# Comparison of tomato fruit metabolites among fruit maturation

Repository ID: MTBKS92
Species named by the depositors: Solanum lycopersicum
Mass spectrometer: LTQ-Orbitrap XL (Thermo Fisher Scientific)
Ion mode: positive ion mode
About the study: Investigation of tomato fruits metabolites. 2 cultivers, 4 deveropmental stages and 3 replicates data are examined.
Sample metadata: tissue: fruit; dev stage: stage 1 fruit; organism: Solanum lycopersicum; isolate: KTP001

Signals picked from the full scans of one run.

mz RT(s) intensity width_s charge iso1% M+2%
578.494 186 3.4e4 19 - - -
578.520 188 3.8e4 13 - - -
185.165 188 3.3e4 11 - - -
187.097 189 7.6e4 193 - - -
109.101 189 3.9e4 187 - - -
199.266 191 6.5e4 14 - - -
578.473 192 3.4e4 17 - - -
146.118 195 9.4e4 14 - - -
327.078 195 5.5e4 14 - - -
221.092 195 4.4e4 32 - - -
100.112 199 5.1e4 17 - - -
199.268 200 6.1e4 11 - - -
188.038 202 6.4e4 11 - - -
107.070 202 3.5e4 69 - - -
130.086 202 3.5e4 8 - - -
141.959 203 1.8e5 362 - - -
158.118 203 7.3e4 19 - - -
111.044 203 5.4e4 81 - - -
202.107 203 5.0e4 27 - - -
121.122 206 2.8e5 117 1 8 -
221.121 206 1.1e5 24 - - -
578.256 206 6.2e4 9 - - -
199.271 208 7.4e4 16 - - -
327.067 210 6.7e4 17 - - -
121.101 210 3.7e4 52 - - -
578.174 211 3.9e4 13 - - -
578.131 211 3.5e4 10 - - -
177.034 213 5.5e4 175 - - -
578.005 213 4.6e4 23 - - -
146.053 214 3.3e4 97 - - -
121.122 216 2.7e5 146 - - -
105.070 217 2.7e5 16 1 6 -
169.086 217 1.7e5 100 - - -
578.085 217 4.6e4 14 - - -
327.079 219 5.2e4 10 - - -
141.091 222 8.9e4 177 - - -
167.107 222 3.6e4 97 - - -
125.096 222 3.4e4 91 - - -
134.987 224 7.1e4 130 - - -
578.060 224 3.9e4 21 - - -
577.972 224 3.5e4 18 - - -
327.060 226 6.0e4 12 - - -
584.219 226 4.1e4 21 - - -
578.041 226 3.7e4 15 - - -
103.112 227 1.9e5 214 - - -
199.273 229 7.0e4 33 - - -
327.067 231 4.7e4 15 - - -
102.055 234 2.2e5 709 - - -
125.986 234 1.3e5 284 - - -
128.071 234 1.0e5 120 - - -
311.124 234 4.6e4 20 - - -
577.848 234 3.9e4 15 - - -
327.090 237 5.1e4 5 - - -
327.082 241 5.8e4 10 - - -
124.039 241 4.1e4 30 - - -
578.320 241 3.8e4 12 - - -
129.127 242 6.0e4 151 - - -
578.072 244 4.2e4 25 - - -
334.222 244 3.3e4 38 - - -
199.274 246 6.1e4 10 - - -
109.065 246 5.4e4 141 - - -
327.073 248 6.1e4 15 - - -
255.159 248 3.9e4 137 - - -
578.131 249 5.0e4 7 - - -
113.133 251 1.2e5 455 - - -
327.078 251 5.0e4 24 - - -
153.127 253 6.0e4 190 - - -
810.917 256 6.8e4 37 - - -
157.086 260 6.5e4 187 - - -
327.063 260 4.7e4 18 - - -
169.086 262 1.5e5 279 - - -
199.276 262 7.1e4 33 - - -
215.128 262 5.5e4 158 - - -
578.152 266 4.6e4 18 - - -
578.329 271 5.8e4 11 - - -
578.165 271 4.0e4 37 - - -
130.008 271 3.3e4 33 - - -
578.282 273 4.3e4 30 - - -
199.278 275 7.5e4 20 - - -
327.062 275 5.8e4 9 - - -
578.240 275 4.1e4 13 - - -
199.273 279 6.8e4 15 - - -
239.139 279 6.8e4 17 - - -
318.155 279 3.7e4 22 - - -
327.067 282 5.1e4 13 - - -
578.302 282 3.8e4 18 - - -
578.350 284 3.5e4 9 - - -
248.149 286 2.6e5 29 1 13 -
327.071 286 5.5e4 9 - - -
262.128 288 9.1e4 24 - - -
327.076 290 6.2e4 17 - - -
578.000 290 3.4e4 9 3 91 -
578.036 292 4.0e4 13 - - -
235.176 292 3.3e4 15 - - -
220.118 293 2.3e5 18 - - -
135.102 293 8.1e4 18 - - -
186.076 293 4.3e4 24 - - -
631.198 295 1.5e5 17 1 29 -
469.145 295 7.2e4 15 - - -
178.036 301 3.3e4 55 - - -
158.081 303 7.3e4 22 - - -
236.059 303 4.3e4 24 - - -
204.087 305 1.7e5 26 1 10 -
235.184 305 5.0e4 15 - - -
578.226 308 3.6e4 68 - - -
332.134 310 9.2e4 29 - - -
578.109 310 3.4e4 27 - - -
436.342 312 5.9e4 88 - - -
193.134 314 2.5e5 18 1 12 -
176.107 314 3.5e4 18 - - -
327.082 315 5.3e4 10 - - -
577.949 317 4.3e4 10 - - -
261.144 324 4.6e4 17 - - -
578.240 324 3.8e4 21 - - -
578.183 324 3.4e4 15 - - -
312.130 327 9.6e4 13 1 13 -
327.085 327 4.6e4 7 - - -
199.283 329 4.7e4 10 - - -
246.170 329 4.3e4 10 - - -
152.071 331 3.5e4 48 - - -
185.117 331 3.3e4 12 - - -
578.335 332 4.8e4 7 - - -
578.295 332 4.0e4 16 - - -
327.068 334 4.6e4 15 - - -
811.418 335 4.2e4 10 - - -
370.172 335 3.9e4 22 - - -
298.176 336 1.7e5 19 1 14 -
141.139 336 4.8e4 16 - - -
142.097 336 4.7e4 16 - - -
190.077 338 7.0e4 8 - - -
199.280 339 7.3e4 35 - - -
578.320 339 3.7e4 16 - - -
145.050 340 2.9e5 11 - - -
327.084 340 6.3e4 9 - - -
188.076 340 6.0e4 9 - - -
190.042 340 4.2e4 34 - - -
327.090 341 9.0e4 11 - - -
205.108 341 5.4e4 17 - - -
190.065 341 5.0e4 36 - - -
190.069 341 4.8e4 36 - - -
578.042 341 4.8e4 7 - - -
266.186 341 4.4e4 27 - - -
188.061 341 4.3e4 13 - - -
199.275 341 4.1e4 24 - - -
190.034 341 3.8e4 33 - - -
578.276 341 3.7e4 12 - - -
198.486 341 3.6e4 27 - - -
190.085 341 3.4e4 34 - - -
206.094 342 9.2e4 8 - - -
199.278 342 9.2e4 15 - - -
190.050 342 4.7e4 36 - - -
205.085 342 4.7e4 18 - - -
578.018 342 4.6e4 7 3 123 -
188.058 342 4.4e4 13 - - -
205.084 342 4.4e4 11 - - -
205.081 342 4.4e4 13 - - -
205.116 342 4.1e4 12 - - -
205.111 342 3.8e4 15 - - -
130.065 342 3.7e4 17 - - -
205.077 342 3.6e4 16 - - -
205.100 344 1.8e5 21 - - -
163.060 344 1.3e5 181 - - -
327.080 344 8.8e4 8 - - -
578.309 344 4.5e4 27 - - -
190.081 344 4.0e4 57 - - -
188.083 344 3.6e4 18 - - -
188.086 344 3.4e4 8 - - -
205.104 345 9.6e4 20 - - -
144.081 345 6.3e4 20 - - -
327.074 346 5.1e4 5 - - -
578.193 346 5.1e4 15 - - -
578.222 346 4.7e4 8 - - -
159.092 347 8.4e4 18 - - -
578.235 347 4.9e4 16 - - -
447.134 347 3.7e4 13 - - -
189.068 348 5.3e4 18 - - -
147.063 348 5.0e4 18 - - -
305.022 348 4.4e4 24 - - -
132.081 348 4.2e4 21 - - -
188.066 350 1.2e5 19 1 18 -
188.076 350 9.7e4 10 - - -
327.088 350 5.9e4 11 - - -
289.049 350 5.3e4 19 - - -
205.093 351 1.2e5 5 - - -
578.073 351 5.1e4 11 - - -
578.050 351 4.4e4 8 - - -
327.095 352 5.5e4 8 - - -
577.946 352 5.5e4 5 - - -
190.058 352 4.7e4 61 - - -
577.995 352 4.0e4 14 - - -
577.923 352 3.8e4 5 - - -
578.130 353 4.7e4 10 - - -
146.053 353 3.6e4 24 - - -
146.054 356 3.7e4 16 - - -
199.280 357 6.4e4 9 - - -
578.061 359 4.0e4 30 - - -
578.107 360 4.1e4 23 - - -
199.282 362 6.8e4 12 - - -
230.033 362 3.8e4 19 - - -
207.149 363 2.2e5 17 1 16 -
